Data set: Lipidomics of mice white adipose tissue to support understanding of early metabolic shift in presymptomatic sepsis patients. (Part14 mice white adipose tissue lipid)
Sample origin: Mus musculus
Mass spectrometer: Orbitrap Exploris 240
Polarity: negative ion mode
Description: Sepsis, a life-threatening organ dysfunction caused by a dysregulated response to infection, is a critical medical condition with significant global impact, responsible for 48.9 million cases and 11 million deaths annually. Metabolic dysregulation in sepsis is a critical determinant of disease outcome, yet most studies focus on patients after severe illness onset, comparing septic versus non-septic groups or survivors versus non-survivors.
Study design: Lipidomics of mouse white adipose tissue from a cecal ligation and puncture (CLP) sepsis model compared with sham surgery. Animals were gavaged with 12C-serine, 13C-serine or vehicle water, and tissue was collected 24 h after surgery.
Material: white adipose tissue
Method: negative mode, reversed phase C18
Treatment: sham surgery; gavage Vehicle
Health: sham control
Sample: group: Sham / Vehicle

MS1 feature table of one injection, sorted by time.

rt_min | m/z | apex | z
4.38 | 930.060 | 2.9e5 | 1
4.38 | 935.067 | 2.6e5 | 1
4.38 | 731.066 | 1.7e5 | -
4.39 | 849.111 | 2.0e5 | -
4.39 | 912.015 | 1.9e5 | 1
4.39 | 732.067 | 1.5e5 | -
4.39 | 948.118 | 1.4e5 | 1
4.39 | 965.994 | 1.3e5 | 1
4.39 | 733.065 | 1.2e5 | 1
4.40 | 975.968 | 1.8e5 | 1
4.40 | 850.112 | 1.8e5 | 1
4.40 | 869.010 | 1.4e5 | 1
4.40 | 974.972 | 1.3e5 | -
4.41 | 907.976 | 7.4e5 | 1
4.41 | 934.066 | 3.5e5 | -
4.41 | 938.089 | 3.3e5 | 1
4.41 | 261.892 | 1.9e5 | -
4.41 | 255.822 | 1.6e5 | -
4.41 | 937.013 | 1.4e5 | 1
4.42 | 903.980 | 8.5e5 | 1
4.42 | 879.119 | 1.5e5 | -
4.42 | 932.059 | 1.5e5 | -
4.43 | 803.105 | 9.7e5 | 1
4.43 | 906.979 | 8.1e5 | -
4.43 | 929.057 | 2.4e5 | -
4.43 | 792.143 | 1.4e5 | -
4.44 | 875.142 | 8.7e5 | 1
4.44 | 799.137 | 6.8e5 | -
4.44 | 797.126 | 5.4e5 | -
4.44 | 814.030 | 1.3e5 | 1
4.45 | 818.066 | 9.2e5 | 1
4.45 | 886.013 | 4.5e5 | 1
4.45 | 203.087 | 4.1e5 | -
4.45 | 828.095 | 3.6e5 | 1
4.45 | 801.142 | 3.6e5 | -
4.45 | 824.145 | 3.2e5 | -
4.45 | 825.146 | 2.8e5 | 1
4.45 | 890.009 | 2.5e5 | 1
4.45 | 653.089 | 1.6e5 | 1
4.45 | 371.066 | 1.6e5 | -
4.45 | 846.010 | 1.3e5 | -
4.46 | 1098.201 | 3.6e5 | 1
4.46 | 1187.251 | 3.4e5 | -
4.46 | 683.135 | 2.8e5 | 1
4.46 | 817.970 | 2.3e5 | 1
4.46 | 297.047 | 2.1e5 | -
4.46 | 717.104 | 2.0e5 | -
4.46 | 747.026 | 1.9e5 | -
4.46 | 718.106 | 1.8e5 | 1
4.46 | 801.049 | 1.7e5 | 1
4.46 | 721.147 | 1.6e5 | -
4.46 | 778.967 | 1.5e5 | -
4.46 | 521.082 | 1.3e5 | -
4.46 | 1025.161 | 1.3e5 | -
4.47 | 639.127 | 7.2e5 | 1
4.47 | 780.045 | 6.8e5 | 1
4.47 | 824.004 | 6.3e5 | 1
4.47 | 1188.251 | 4.5e5 | 1
4.47 | 834.033 | 3.7e5 | 1
4.47 | 1097.201 | 3.2e5 | -
4.47 | 729.024 | 3.1e5 | 1
4.47 | 772.025 | 2.9e5 | 1
4.47 | 722.050 | 2.8e5 | 1
4.47 | 786.998 | 2.5e5 | 1
4.47 | 739.012 | 2.5e5 | 1
4.47 | 746.025 | 2.1e5 | -
4.47 | 776.971 | 1.9e5 | -
4.47 | 1325.143 | 1.9e5 | 1
4.47 | 748.022 | 1.9e5 | 1
4.47 | 771.108 | 1.7e5 | -
4.47 | 203.074 | 1.6e5 | -
4.47 | 1332.174 | 1.6e5 | 1
4.47 | 751.968 | 1.4e5 | -
4.47 | 769.502 | 1.4e5 | -
4.47 | 739.052 | 1.4e5 | -
4.47 | 733.016 | 1.3e5 | -
4.48 | 593.122 | 5.9e5 | 1
4.48 | 798.100 | 4.7e5 | 1
4.48 | 761.996 | 4.1e5 | 1
4.48 | 813.975 | 4.1e5 | 1
4.48 | 769.148 | 3.4e5 | 1
4.48 | 953.122 | 3.3e5 | -
4.48 | 954.123 | 3.2e5 | 1
4.48 | 718.995 | 2.7e5 | 1
4.48 | 779.047 | 2.4e5 | -
4.48 | 737.012 | 2.2e5 | 1
4.48 | 736.012 | 1.7e5 | -
4.48 | 1324.142 | 1.3e5 | -
4.49 | 695.130 | 5.2e5 | 1
4.49 | 704.026 | 4.8e5 | 1
4.49 | 714.054 | 4.0e5 | 1
4.49 | 708.021 | 1.6e5 | -
4.52 | 584.168 | 3.9e5 | 1
4.52 | 594.197 | 3.5e5 | 1
4.53 | 346.177 | 2.9e5 | 1
4.57 | 209.834 | 1.8e5 | -
4.59 | 789.144 | 2.1e5 | 1
4.59 | 519.103 | 1.4e5 | 1
4.64 | 205.840 | 5.0e5 | -
4.64 | 221.842 | 4.0e5 | -
